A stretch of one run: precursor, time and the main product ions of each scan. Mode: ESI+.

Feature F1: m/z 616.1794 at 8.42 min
mz,intensity
616.177,999
557.159,245
282.280,172
558.159,146
83.011,144
555.198,129
561.151,127
288.855,122
322.276,120
331.196,118
560.477,118
366.360,111
450.818,109
583.436,109
272.000,107
315.196,105
276.939,103
282.943,101
351.949,96
300.284,94
496.975,94
521.957,94
391.019,92
477.189,92
524.862,92
499.160,90
556.981,90
526.012,86
308.953,82
352.868,82
498.139,82
558.241,82
535.853,81
343.145,79
353.968,79
590.893,79

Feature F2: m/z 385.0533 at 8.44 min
mz,intensity
228.232,999
341.128,452
359.141,447
116.053,442
383.219,406
345.945,374
305.114,342
359.996,319
186.956,301
300.991,297
222.975,292
302.924,292
148.963,287
364.146,287
192.943,283
349.024,283
121.061,278
347.691,278
371.033,278
335.192,274
186.127,265
382.136,265
136.921,260
366.314,251
333.274,242
350.305,242
360.249,242
290.915,237
365.325,237
312.919,228
170.925,224
263.149,210
344.005,210
367.036,210
115.057,205
240.180,205

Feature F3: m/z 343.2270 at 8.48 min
mz,intensity
343.224,999
341.215,255
341.363,122
304.930,108
321.946,103
252.113,99
128.062,98
257.881,96
161.131,94
229.121,94
278.080,93
185.210,87
248.925,87
316.910,84
163.072,81
227.086,81
284.076,81
302.182,81
234.963,79
306.882,79
292.986,77
216.090,74
282.930,74
323.219,72
257.073,70
341.327,70
326.309,69
225.117,67
327.314,67
341.135,67
175.114,65
305.100,65
311.755,62
289.160,60
278.947,58
341.257,55

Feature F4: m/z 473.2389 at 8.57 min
mz,intensity
473.236,999
185.064,163
427.325,136
394.062,117
408.136,108
267.962,105
344.141,105
155.981,100
206.895,98
198.963,94
270.977,94
408.393,94
305.009,93
413.310,93
105.071,91
293.961,89
433.046,89
231.165,88
278.279,88
298.796,88
391.141,88
436.744,88
398.396,86
242.899,84
252.938,84
338.955,84
136.079,81
413.266,79
93.074,76
171.011,76
200.894,76
299.081,76
369.027,76
471.363,76
447.162,74
471.229,74

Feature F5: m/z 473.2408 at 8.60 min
mz,intensity
473.235,999
236.059,92
341.039,78
259.014,77
223.126,75
425.299,73
349.958,72
169.023,69
335.199,69
435.323,69
364.427,66
320.872,64
389.139,64
240.143,61
273.101,59
296.241,57
326.723,57
204.888,56
434.223,56
296.026,55
470.210,55
334.846,53
452.158,53
270.159,52
340.900,52
368.981,51
421.095,51
159.933,49
168.979,48
277.900,48
307.151,48
325.020,47
453.357,47
412.950,45
330.877,43
445.135,43

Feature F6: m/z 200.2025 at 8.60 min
mz,intensity
200.202,999
177.086,286
174.977,181
198.136,153
129.066,147
154.070,141
138.964,133
186.094,133
121.031,127
130.060,123
170.013,123
128.952,95
114.956,91
102.095,87
178.025,85
180.046,85
135.942,83
171.061,77
158.965,62
191.153,62
145.935,60

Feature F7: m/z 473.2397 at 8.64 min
mz,intensity
473.238,999
442.524,27
408.924,26
335.112,24
361.175,24
453.370,23
280.928,22
417.090,22
214.886,22
105.073,21
220.914,21
453.285,20
196.174,20
383.250,20
192.935,19
304.905,19
254.009,18
366.162,18
409.170,18
411.912,17
422.943,17
361.250,17
432.992,17
291.167,16
425.156,16
470.163,16
470.383,15
350.178,14
462.273,14
427.305,12
449.239,12
468.417,12
267.119,11

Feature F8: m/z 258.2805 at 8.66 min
mz,intensity
258.278,999
129.055,859
101.060,853
249.092,519
218.022,466
111.040,460
244.972,446
238.094,406
147.957,386
102.065,380
226.148,380
239.145,373
112.991,366
256.219,366
231.119,360
256.268,346
205.179,340
228.149,306
241.261,306
244.929,306
217.999,300
203.106,280
251.949,273
241.045,266
113.962,206
201.086,173

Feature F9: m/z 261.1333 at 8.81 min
mz,intensity
261.131,999
223.106,170
203.148,149
228.970,136
259.273,136
218.902,132
202.956,128
229.098,119
179.950,113
162.059,111
205.992,94
171.043,92
176.928,85
110.995,83
191.181,83
218.940,81
188.081,55

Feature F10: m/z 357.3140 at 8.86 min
mz,intensity
357.311,999
242.246,322
116.071,251
355.337,224
240.231,183
241.235,107
243.251,93
243.215,71
118.089,65
119.085,63
316.060,63
355.190,59
246.985,57
317.041,56
211.898,54
283.080,54
190.002,54
311.041,54
178.065,53
228.985,53
295.044,53
212.235,52
265.972,50
255.926,49
182.127,48
186.132,46
252.229,45
294.019,44
342.103,44
308.013,43
164.079,42
186.189,42
278.279,41
166.089,40
355.141,40
355.216,40

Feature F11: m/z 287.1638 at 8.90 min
mz,intensity
287.161,999
263.081,144
233.100,135
171.076,119
183.128,117
130.999,112
197.006,112
160.117,106
269.227,106
174.990,101
250.952,99
251.106,97
113.057,92
201.128,88
239.890,87
190.964,83
265.229,83
194.939,81
214.175,81
283.935,79
269.930,76
152.110,74
160.984,72
166.082,72
267.216,70
285.281,67
234.950,65
249.221,65
162.977,54

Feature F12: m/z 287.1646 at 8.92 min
mz,intensity
287.162,999
220.935,117
181.151,100
252.107,93
257.102,90
270.234,88
125.053,84
160.117,80
97.991,75
183.112,74
186.007,70
285.284,67
285.190,65
171.081,59
97.971,58
194.081,56
244.073,54
185.134,52
198.910,51
185.094,49
197.014,49
269.187,49
246.061,41
266.244,41

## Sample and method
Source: Veillonella oral taxon 158
MS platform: maXis
Material: biofilm extract
Data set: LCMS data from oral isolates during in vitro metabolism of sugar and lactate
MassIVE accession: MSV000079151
